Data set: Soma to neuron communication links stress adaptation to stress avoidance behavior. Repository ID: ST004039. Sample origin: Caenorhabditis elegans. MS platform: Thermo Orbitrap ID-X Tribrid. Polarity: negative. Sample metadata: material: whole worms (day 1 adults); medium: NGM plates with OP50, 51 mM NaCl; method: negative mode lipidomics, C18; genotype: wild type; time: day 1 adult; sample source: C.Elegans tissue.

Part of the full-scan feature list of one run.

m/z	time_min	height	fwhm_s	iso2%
421.2441	4.22	6.7e4	38	-
397.2592	4.22	6.0e4	12	-
482.4292	4.22	5.9e4	20	-
339.2538	4.22	5.2e4	23	-
559.4730	4.25	4.8e5	5	-
635.5253	4.25	3.8e5	5	-
443.2386	4.25	2.6e5	6	-
476.3142	4.25	2.2e5	6	-
928.5547	4.25	1.9e5	33	-
609.5098	4.25	1.5e5	11	-
796.4762	4.25	1.0e5	26	-
339.1446	4.25	9.7e4	38	-
290.1325	4.25	9.6e4	8	-
808.4761	4.25	8.8e4	29	-
452.3823	4.25	8.2e4	27	-
311.1135	4.25	7.7e4	39	-
383.1709	4.25	7.7e4	15	-
397.2957	4.25	7.6e4	41	-
525.4521	4.25	7.5e4	38	-
274.1376	4.25	7.5e4	68	-
855.5212	4.25	7.4e4	11	-
583.1890	4.25	7.3e4	23	-
431.2647	4.25	7.3e4	39	-
537.4521	4.25	7.0e4	26	-
816.5023	4.25	7.0e4	29	-
353.1603	4.25	6.6e4	70	-
535.3122	4.25	6.0e4	14	-
471.3693	4.25	5.8e4	11	-
800.4717	4.25	5.3e4	15	-
846.5124	4.25	5.2e4	21	-
465.1983	4.27	2.7e5	8	-
293.0700	4.27	2.1e5	6	-
409.3684	4.27	1.1e5	41	-
604.3618	4.27	8.1e4	8	-
525.2195	4.27	7.5e4	6	-
327.2904	4.27	6.5e4	6	-
523.4366	4.27	5.8e4	43	-
416.2005	4.27	5.7e4	20	-
398.2333	4.30	2.1e5	8	-
892.5334	4.30	2.0e5	12	-
596.3930	4.30	1.5e5	6	-
355.3215	4.30	1.4e5	12	-
854.5178	4.30	8.3e4	18	-
507.3325	4.35	5.0e5	8	-
499.4002	4.35	1.9e5	11	-
606.3777	4.35	1.4e5	6	-
401.2542	4.35	6.0e4	17	-
396.3482	4.35	5.3e4	12	-
473.2835	4.37	1.9e5	9	-
421.3439	4.37	1.8e5	6	-
611.5253	4.37	8.6e4	6	-
695.3116	4.37	8.6e4	8	-
338.2393	4.37	6.0e4	9	-
313.2747	4.40	2.5e5	6	-
359.1533	4.42	2.7e5	8	-
584.2207	4.42	8.8e4	8	-
670.4085	4.42	6.1e4	11	-
441.3218	4.45	1.7e5	15	-
403.3062	4.48	3.8e5	6	-
432.3328	4.48	3.6e5	6	-
918.5485	4.48	2.7e5	21	-
340.2855	4.48	1.7e5	8	-
305.2580	4.48	1.5e5	8	-
332.1431	4.48	6.2e4	61	-
316.1481	4.48	6.1e4	26	-
441.2856	4.48	5.6e4	21	-
513.3430	4.48	5.3e4	11	-
546.3175	4.50	4.3e5	6	-
894.5492	4.50	3.4e5	12	-
644.3926	4.50	1.8e5	6	-
469.2546	4.50	8.5e4	6	-
383.2436	4.50	7.7e4	61	-
824.5070	4.50	7.4e4	9	-
267.1601	4.50	5.5e4	12	-
490.3299	4.53	2.5e5	6	-
485.2388	4.53	7.9e4	18	-
295.1187	4.53	7.0e4	30	-
549.2916	4.53	6.8e4	46	-
487.2910	4.53	6.8e4	38	-
902.5534	4.53	6.7e4	18	-
573.2918	4.53	5.7e4	9	-
499.2911	4.53	5.2e4	33	-
367.2275	4.55	2.8e5	9	-
327.2904	4.55	1.8e5	12	-
465.1982	4.55	1.4e5	11	-
293.0702	4.55	1.2e5	9	-
643.1556	4.55	1.2e5	21	-
533.2604	4.55	9.4e4	11	-
444.1928	4.55	6.4e4	6	-
447.2597	4.55	6.2e4	46	-
413.2541	4.55	6.2e4	44	-
595.4939	4.55	5.6e4	21	-
531.2443	4.55	5.5e4	44	-
501.3066	4.55	5.5e4	30	-
267.2425	4.58	4.4e5	8	-
548.3332	4.58	3.2e5	6	-
479.4103	4.58	9.7e4	43	-
868.5337	4.58	7.9e4	30	-
447.1872	4.58	7.9e4	36	-
335.1711	4.58	7.5e4	34	-
798.4917	4.58	7.2e4	36	-
551.3074	4.58	6.6e4	8	-
415.2700	4.58	5.9e4	43	-
411.2021	4.58	5.6e4	33	-
619.4728	4.60	5.5e5	6	-
535.4730	4.60	5.1e5	6	-
431.2387	4.60	2.0e5	8	-
496.2131	4.60	1.4e5	6	-
447.3146	4.60	1.2e5	6	-
443.1928	4.60	1.1e5	17	-
876.5606	4.60	9.3e4	8	-
413.2177	4.60	9.1e4	67	-
575.3072	4.60	8.2e4	20	-
842.5179	4.60	7.7e4	18	-
499.3638	4.60	6.8e4	27	-
498.4244	4.60	6.5e4	30	-
415.1607	4.60	6.3e4	15	-
551.2708	4.60	5.9e4	32	-
309.2798	4.60	5.7e4	29	-
376.1689	4.60	5.5e4	14	-
403.3062	4.63	4.0e5	8	-
912.5596	4.63	1.3e5	12	-
622.4085	4.63	1.3e5	8	-
929.5577	4.63	1.2e5	14	-
830.5181	4.63	1.0e5	11	-
308.2588	4.63	8.8e4	9	-
288.9980	4.63	7.1e4	26	-
501.2338	4.63	6.7e4	26	-
441.2128	4.63	6.6e4	29	-
545.2601	4.63	6.1e4	46	-
443.3012	4.63	5.9e4	21	-
860.5654	4.63	5.3e4	15	-
577.2329	4.65	2.0e5	9	-
424.3874	4.65	1.3e5	49	-
419.1797	4.65	1.2e5	6	-
454.3981	4.65	5.8e4	29	-
917.5360	4.68	1.7e5	18	-
435.1513	4.68	1.4e5	17	-
604.3631	4.68	9.6e4	9	-
910.5443	4.68	6.8e4	12	-
871.5529	4.68	5.9e4	20	-
313.0784	4.70	2.8e5	9	-
943.3730	4.70	2.3e5	6	-
515.1264	4.70	2.1e5	9	-
541.3673	4.70	2.1e5	8	-
297.0470	4.70	7.1e4	9	-
441.2492	4.73	5.3e4	23	-
423.3841	4.75	4.2e5	35	-
497.1690	4.75	7.9e4	14	-
471.3325	4.75	6.1e4	8	-
331.2642	4.78	1.5e5	8	-
369.3371	4.78	1.4e5	9	-
513.4158	4.78	1.2e5	18	-
856.5333	4.80	2.1e5	12	26
503.2138	4.80	1.5e5	11	-
876.5388	4.80	1.0e5	12	-
496.1737	4.83	2.0e5	17	-
517.3017	4.83	1.0e5	11	-
515.2496	4.83	6.1e4	34	-
419.2387	4.86	4.1e5	8	-
255.2445	4.86	3.7e5	5	-
453.3946	4.86	2.6e5	40	-
484.2129	4.86	2.3e5	6	-
331.1761	4.86	2.2e5	298	-
445.2076	4.86	1.8e5	15	-
432.1925	4.86	1.8e5	8	-
373.1500	4.86	1.7e5	15	-
267.1238	4.86	1.4e5	24	-
435.3143	4.86	1.4e5	11	-
319.1398	4.86	1.4e5	32	-
377.2178	4.86	1.2e5	26	-
349.1501	4.86	1.2e5	18	-
797.4389	4.86	1.1e5	43	-
391.1605	4.86	1.1e5	31	-
355.1394	4.86	9.2e4	14	-
473.2023	4.86	9.0e4	5	-
385.1502	4.86	8.4e4	8	-
339.2538	4.86	7.8e4	9	-
499.3272	4.86	7.6e4	11	-
463.2546	4.86	7.5e4	9	-
367.2487	4.86	7.2e4	29	-
457.3171	4.86	6.3e4	17	-
573.3280	4.86	6.1e4	23	-
315.1448	4.88	5.5e5	61	-
317.1605	4.88	4.6e5	262	-
333.1554	4.88	4.5e5	140	-
289.1292	4.88	3.8e5	466	-
329.1605	4.88	3.6e5	260	-
359.1709	4.88	3.4e5	769	-
287.1136	4.88	3.4e5	67	-
407.1921	4.88	2.7e5	11	-
433.1124	4.88	2.7e5	6	-
431.1929	4.88	2.6e5	12	-
357.1552	4.88	2.5e5	14	-
435.2234	4.88	2.4e5	12	-
389.2178	4.88	2.4e5	8	-
405.1764	4.88	2.3e5	17	-
303.1083	4.88	2.3e5	14	-
387.1657	4.88	2.3e5	14	-
259.0821	4.88	2.3e5	17	-
475.2545	4.88	2.0e5	26	-
269.1031	4.88	1.9e5	11	-
313.1656	4.88	1.8e5	174	-
828.5019	4.88	1.8e5	6	-
333.1917	4.88	1.7e5	17	-
371.2072	4.88	1.7e5	56	-
449.2390	4.88	1.6e5	12	-
417.1766	4.88	1.6e5	12	-
826.4865	4.88	1.6e5	11	-
285.1707	4.88	1.5e5	70	-
361.1501	4.88	1.5e5	14	-
810.4918	4.88	1.5e5	23	-
451.2180	4.88	1.4e5	12	-
399.2751	4.88	1.4e5	12	-
397.1866	4.88	1.4e5	6	-
521.2603	4.88	1.4e5	9	-
277.1292	4.88	1.3e5	97	-
257.0664	4.88	1.3e5	11	-
493.4256	4.88	1.3e5	15	-
341.1237	4.88	1.3e5	17	-
493.2652	4.88	1.2e5	15	-
531.2808	4.88	1.2e5	15	-
465.3072	4.88	1.2e5	31	-
527.3589	4.88	1.2e5	8	-
373.2229	4.88	1.2e5	17	-
812.5078	4.88	1.2e5	24	-
890.5752	4.88	1.2e5	14	-
395.1920	4.88	1.2e5	24	-
429.1763	4.88	1.2e5	20	-
523.4728	4.88	1.1e5	14	-
311.1499	4.88	1.1e5	59	-
393.2125	4.88	1.1e5	17	-
374.1898	4.88	1.1e5	17	-
436.1824	4.88	1.0e5	18	-
469.2288	4.88	1.0e5	12	-
315.2176	4.88	9.9e4	14	-
454.1926	4.88	9.4e4	17	-
349.1865	4.88	9.1e4	9	-
509.2599	4.88	9.0e4	17	-
814.5225	4.88	8.2e4	11	-
310.2022	4.88	8.1e4	17	-
487.2183	4.88	7.6e4	21	-
551.3069	4.88	7.3e4	20	-
353.1965	4.88	7.1e4	23	-
437.2024	4.88	6.7e4	17	-
854.5172	4.88	6.5e4	21	-
257.2120	4.88	6.3e4	31	-
273.0979	4.91	4.6e5	69	-
275.1499	4.91	2.8e5	68	-
753.4493	4.91	1.8e5	38	-
287.1499	4.91	1.7e5	35	-
900.5380	4.91	1.6e5	20	-
341.2330	4.91	1.5e5	21	-
345.2280	4.91	1.3e5	11	-
433.2441	4.91	1.3e5	37	-
475.2182	4.91	1.2e5	47	-
325.2021	4.91	1.1e5	17	-
483.3325	4.91	1.1e5	15	-
503.2494	4.91	1.0e5	43	-
515.2858	4.91	9.6e4	29	-
581.1914	4.91	8.8e4	9	-
325.1293	4.91	8.5e4	26	-
375.2384	4.91	8.3e4	20	-
429.2854	4.91	6.3e4	9	-
418.2161	4.91	6.2e4	55	-
437.2390	4.91	6.2e4	35	-
452.1771	4.91	6.1e4	18	-
537.4887	4.93	3.8e5	6	-
489.3430	4.93	2.7e5	11	-
497.4209	4.93	1.5e5	50	-
571.3847	4.93	1.0e5	12	-
369.1915	4.93	9.6e4	17	-
301.0930	4.93	9.5e4	18	-
345.1187	4.93	9.3e4	17	-
411.3115	4.93	8.1e4	23	-
346.1587	4.93	6.7e4	31	-
577.2326	4.96	2.4e5	9	-
377.2362	4.96	1.8e5	8	-
920.5642	4.96	1.8e5	26	-
288.2924	4.96	1.5e5	9	-
465.2342	4.96	1.3e5	17	-
347.1345	4.96	1.1e5	134	-
453.2337	4.96	9.7e4	18	-
772.5124	4.96	9.4e4	11	-
274.1378	4.96	8.8e4	23	-
494.2237	4.96	8.6e4	15	-
437.3997	4.96	8.0e4	37	-
561.2918	4.96	7.7e4	23	-
281.2619	4.98	4.4e5	8	-
445.2543	4.98	4.3e5	8	-
585.4861	4.98	3.2e5	6	-
281.2328	4.98	2.3e5	8	-
297.2798	4.98	2.1e5	66	-
461.3302	4.98	2.0e5	8	-
399.3113	4.98	2.0e5	9	-
463.2183	4.98	1.5e5	56	-
439.2374	4.98	1.5e5	8	-
457.2091	4.98	1.5e5	12	-
261.1342	4.98	1.3e5	21	-
329.2332	4.98	1.1e5	31	-
272.1221	4.98	1.1e5	8	-
387.2385	4.98	9.3e4	55	-
481.2290	4.98	7.8e4	31	-
379.2253	4.98	7.4e4	8	-
435.2597	4.98	6.6e4	100	-
762.4915	5.01	1.3e5	8	-
427.2336	5.01	5.8e4	58	-
256.1998	5.04	6.1e4	72	-
922.5791	5.04	6.1e4	46	-
878.5543	5.06	2.3e5	9	-
788.5076	5.06	1.2e5	24	-
858.5491	5.06	8.7e4	29	-
415.3063	5.06	6.7e4	12	-
341.3058	5.09	2.3e5	9	-
381.2068	5.09	1.0e5	18	-
480.3457	5.14	4.3e5	6	-
882.5492	5.16	3.1e5	9	-
872.5649	5.16	1.4e5	26	-
866.5542	5.16	5.6e4	14	-
864.5389	5.16	5.4e4	6	-
446.3484	5.19	1.6e5	6	-
834.5495	5.19	8.0e4	17	-
354.3011	5.19	7.7e4	5	-
389.2670	5.21	3.3e5	8	-
697.3595	5.21	1.5e5	9	-
942.5697	5.21	8.8e4	17	-
325.2747	5.24	2.4e5	9	-
510.3796	5.24	1.1e5	6	-
919.5518	5.24	1.0e5	8	-
501.2341	5.24	1.0e5	14	-
828.5024	5.24	7.3e4	55	-
527.4315	5.26	1.4e5	8	-
902.5541	5.26	1.2e5	14	-
519.2449	5.26	1.1e5	29	-
367.0886	5.26	9.1e4	17	-
559.4579	5.29	1.6e5	8	-
830.4968	5.29	8.1e4	8	-
744.4817	5.29	7.7e4	26	-
433.2545	5.31	1.6e5	6	-
449.3301	5.31	9.2e4	6	-
421.2439	5.31	6.1e4	56	-
854.5540	5.31	5.7e4	33	-
627.5568	5.34	3.2e5	6	-
770.4973	5.34	1.3e5	14	-
776.5074	5.34	1.0e5	15	-
840.5387	5.34	6.2e4	14	-
446.2091	5.34	6.0e4	14	-
298.2833	5.34	5.7e4	43	-
383.3164	5.34	5.7e4	21	-
393.2775	5.36	1.9e5	6	-
894.5489	5.36	1.0e5	14	-
403.3063	5.36	8.5e4	8	-
882.5265	5.36	7.6e4	6	-
755.4656	5.36	6.4e4	37	-
816.5391	5.36	5.4e4	30	-
479.3375	5.39	8.3e4	6	-
299.0061	5.39	5.2e4	43	-
443.3376	5.42	1.5e5	8	-
507.2450	5.42	9.6e4	14	-
509.1702	5.44	2.1e5	11	-
870.5495	5.44	1.3e5	9	-
551.4679	5.47	5.8e4	43	-
880.5696	5.49	1.4e5	12	-
400.3430	5.49	1.0e5	6	-
978.5680	5.49	5.9e4	8	-
760.5127	5.49	5.6e4	26	-
351.2514	5.52	4.0e5	8	-
305.1240	5.52	6.1e4	47	-
844.5126	5.54	1.9e5	9	-
333.2798	5.54	1.9e5	8	-
387.3113	5.54	1.1e5	6	-
283.2533	5.54	1.0e5	11	-
727.4341	5.57	1.6e5	8	-
425.3059	5.57	6.9e4	8	-
360.1742	5.57	6.7e4	52	-
377.2671	5.59	3.1e5	9	-
860.5648	5.59	2.4e5	15	-
751.4785	5.59	8.1e4	9	-
633.4580	5.59	6.2e4	6	-
305.0230	5.59	5.5e4	53	-
283.2730	5.62	8.4e4	17	-
856.5340	5.64	1.8e5	9	-
894.5493	5.64	1.7e5	9	-
313.0784	5.64	1.1e5	11	-
492.3456	5.64	6.4e4	6	-
334.1588	5.64	5.8e4	70	-
577.2331	5.67	2.0e5	9	-
768.4812	5.67	1.3e5	8	-
283.2559	5.69	1.4e5	14	-
283.2742	5.69	1.2e5	30	-
618.4771	5.69	8.8e4	32	-
395.3527	5.72	4.8e5	8	-
882.5845	5.72	5.7e4	15	-
794.4970	5.75	3.0e5	11	-
397.3684	5.75	1.8e5	8	-
914.5156	5.75	6.3e4	14	-
898.5803	5.77	1.6e5	12	-
369.2279	5.77	5.2e4	27	-
776.4866	5.80	8.3e4	8	-
459.2701	5.82	2.5e5	8	-
